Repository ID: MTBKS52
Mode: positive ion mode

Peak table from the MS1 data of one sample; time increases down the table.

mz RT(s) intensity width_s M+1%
541.544 934 2.0e1 4 -
401.293 934 1.5e1 4 -
357.269 934 1.4e1 4 -
659.614 935 1.9e1 6 -
505.254 935 1.6e1 4 -
643.578 935 1.4e1 4 -
438.373 935 1.2e1 4 -
596.594 935 4.3e1 3 -
496.474 935 3.2e1 8 -
617.571 935 2.3e1 8 -
556.569 935 2.1e1 5 -
649.633 935 2.1e1 4 -
736.699 935 1.3e1 5 -
140.993 936 6.1e1 12 -
592.575 936 5.8e1 9 -
606.588 936 4.4e1 3 -
507.259 936 4.3e1 4 -
610.613 936 4.2e1 8 -
624.620 936 3.6e1 6 -
702.666 936 1.9e1 6 -
527.530 936 1.7e1 4 -
101.964 936 1.5e1 8 -
632.609 936 4.5e1 8 -
565.539 936 3.8e1 8 -
245.883 936 3.6e1 6 -
555.566 936 2.5e1 10 -
117.959 936 1.8e1 8 -
646.623 937 3.8e1 11 -
607.583 937 3.5e1 4 -
609.592 937 3.2e1 7 -
498.496 937 2.5e1 3 -
612.499 937 2.2e1 5 -
102.130 937 1.6e1 3 -
391.279 937 1.6e1 4 -
928.239 937 1.6e1 4 -
552.541 937 6.4e1 9 -
594.276 937 5.0e1 3 -
579.563 937 3.2e1 4 -
520.474 937 2.9e1 10 -
927.221 937 1.9e1 3 -
